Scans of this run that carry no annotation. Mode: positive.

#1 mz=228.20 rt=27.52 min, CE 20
95.09 999
109.11 463
81.07 445
67.06 402
175.15 249
69.07 222
83.09 221
97.11 181
193.16 153
111.09 111
119.09 110

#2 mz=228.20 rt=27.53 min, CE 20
95.09 999
109.11 559
81.07 428
83.09 382
67.06 378
69.07 290
97.11 274
175.15 203
93.07 140
193.16 137
96.09 132
119.09 131

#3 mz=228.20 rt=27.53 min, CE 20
95.09 999
109.11 634
81.07 522
67.06 447
83.09 378
69.07 254
175.16 251
97.11 191
123.12 170
93.07 165
211.18 110

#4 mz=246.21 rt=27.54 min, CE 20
246.21 999

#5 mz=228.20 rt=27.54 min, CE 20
95.09 999
81.07 494
109.11 471
67.06 360
83.09 336
97.10 282
175.15 194
69.07 181
193.16 145
96.09 96
93.07 95

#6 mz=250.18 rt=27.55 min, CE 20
250.18 999

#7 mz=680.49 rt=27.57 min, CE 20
663.46 999
664.47 505
607.40 212

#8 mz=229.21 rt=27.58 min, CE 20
95.09 999
109.11 658
81.07 551
67.06 430
83.09 375
69.07 332
97.11 227
175.15 188
111.09 170
123.12 165
93.07 151
96.09 144
79.06 133

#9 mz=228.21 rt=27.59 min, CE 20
95.09 999
109.11 617
67.06 482
81.07 347
83.09 275
175.15 233
69.07 168
97.11 131
193.16 114
93.07 109
96.09 106

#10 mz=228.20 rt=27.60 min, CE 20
95.09 999
67.06 415
81.07 356
109.11 334
83.09 220
175.15 199
97.10 160
69.07 143
133.11 136
193.17 91
85.07 90
91.06 85

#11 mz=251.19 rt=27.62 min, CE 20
250.18 999

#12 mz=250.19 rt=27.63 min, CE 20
250.19 999

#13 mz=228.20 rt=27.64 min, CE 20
95.09 999
109.11 553
81.07 472
83.09 436
67.06 403
69.07 262
175.15 226
97.11 188
111.09 130
93.07 122
211.17 119

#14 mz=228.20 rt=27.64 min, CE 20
95.09 999
67.06 564
109.11 555
81.07 477
175.15 251
97.11 196
83.09 166
193.16 162
69.07 150
107.09 142
111.08 114
79.06 104

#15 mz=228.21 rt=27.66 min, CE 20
95.09 999
109.11 599
67.06 587
81.07 495
83.09 343
175.15 325
69.07 323
97.10 265
193.16 202
107.09 121

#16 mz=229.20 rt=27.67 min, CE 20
95.09 999
109.11 560
81.07 517
67.06 374
83.09 291
97.10 265
69.07 249
175.15 187
111.09 131
133.11 125
93.07 121
211.18 108

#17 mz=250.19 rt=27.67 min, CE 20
250.18 999

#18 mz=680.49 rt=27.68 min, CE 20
663.46 999
664.46 463

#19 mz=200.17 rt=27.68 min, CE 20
95.09 999
81.07 847

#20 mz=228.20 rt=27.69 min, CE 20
95.09 999
109.11 448
83.09 447
67.06 352
81.07 328
69.07 274
175.15 216
97.11 211
111.08 121
93.07 115
193.16 110
96.09 109
121.11 96

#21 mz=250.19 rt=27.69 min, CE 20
250.19 999

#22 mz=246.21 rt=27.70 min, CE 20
246.21 999

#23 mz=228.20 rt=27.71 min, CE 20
95.09 999
109.11 403
81.07 353
67.06 301
83.09 237
97.11 197
69.07 177
175.15 173
123.12 107

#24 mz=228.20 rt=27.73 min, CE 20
95.09 999
109.11 484
81.07 393
67.06 320
83.09 263
175.15 220
97.11 188
69.07 177
93.07 118
123.12 107
97.07 99
119.09 93

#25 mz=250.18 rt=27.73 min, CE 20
250.19 999

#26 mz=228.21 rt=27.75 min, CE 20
95.09 999
81.07 567
67.06 462
109.10 411
83.09 387
69.07 236
97.11 191
175.15 190
193.16 163
96.09 112
211.18 107
137.10 102

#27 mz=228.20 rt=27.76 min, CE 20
95.09 999
109.11 646
81.07 565
67.06 552
83.09 454
97.11 275
175.15 247
69.07 197
193.17 168
123.12 135
111.09 127
97.07 108
133.11 106

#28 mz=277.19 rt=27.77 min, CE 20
149.03 999

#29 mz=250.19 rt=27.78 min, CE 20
250.18 999

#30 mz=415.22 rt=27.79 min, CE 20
119.09 999

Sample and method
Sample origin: Homo sapiens
MS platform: Bruker Impact II QqTOF
Clinical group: compensated NAFLD-related cirrhosis
Material: serum
Method: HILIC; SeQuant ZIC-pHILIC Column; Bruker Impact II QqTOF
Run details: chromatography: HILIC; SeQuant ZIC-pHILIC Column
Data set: Cirrhosis-related metabolomics study
